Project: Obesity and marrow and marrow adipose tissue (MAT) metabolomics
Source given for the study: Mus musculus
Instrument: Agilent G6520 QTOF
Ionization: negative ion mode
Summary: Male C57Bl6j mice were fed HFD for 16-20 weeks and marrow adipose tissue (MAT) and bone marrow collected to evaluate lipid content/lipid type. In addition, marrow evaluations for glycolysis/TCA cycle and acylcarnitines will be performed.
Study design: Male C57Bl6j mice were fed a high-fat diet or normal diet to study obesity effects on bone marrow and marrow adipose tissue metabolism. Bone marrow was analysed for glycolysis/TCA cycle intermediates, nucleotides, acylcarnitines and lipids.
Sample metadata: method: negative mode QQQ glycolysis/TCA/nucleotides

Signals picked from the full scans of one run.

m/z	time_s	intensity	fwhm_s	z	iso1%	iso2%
276.052	8	1.2e3	9	-	-	-
314.909	11	1.7e3	79	-	-	-
253.018	15	8.8e2	15	-	-	-
487.285	16	1.7e3	80	-	-	-
275.108	20	1.2e3	17	-	-	-
331.098	20	9.4e2	9	-	-	-
529.290	24	8.3e2	81	-	-	-
331.103	25	9.8e2	20	-	-	-
276.050	27	9.8e2	15	-	-	-
503.279	28	8.1e2	20	-	-	-
270.901	31	8.8e2	17	-	-	-
370.872	34	9.4e2	57	-	-	-
489.287	34	9.2e2	13	-	-	-
250.043	36	1.1e3	22	-	-	-
326.027	36	1.0e3	20	-	-	-
275.107	37	1.1e3	40	-	-	-
263.059	42	1.1e3	21	-	-	-
501.266	43	8.5e2	76	-	-	-
325.185	47	9.2e2	11	-	-	-
503.272	49	9.6e2	50	-	-	-
285.100	50	1.3e3	28	-	-	-
331.098	50	9.5e2	12	-	-	-
250.044	50	8.6e2	9	-	-	-
326.022	50	8.0e2	8	-	-	-
293.180	51	8.9e2	27	-	-	-
486.256	52	8.7e2	73	-	-	-
253.017	52	8.3e2	6	-	-	-
314.911	53	1.3e3	14	-	-	-
276.935	55	8.6e2	47	-	-	-
259.923	55	8.2e2	34	-	-	-
290.910	57	1.4e3	75	-	-	-
331.095	57	9.1e2	10	-	-	-
489.274	58	9.0e2	9	-	-	-
327.024	59	1.8e3	9	-	-	-
337.902	60	8.5e2	41	-	-	-
276.053	63	1.4e3	78	-	-	-
461.271	64	8.7e2	22	-	-	-
330.980	65	1.3e3	9	-	-	-
263.058	66	1.4e3	55	-	-	-
332.917	66	1.1e3	17	-	-	-
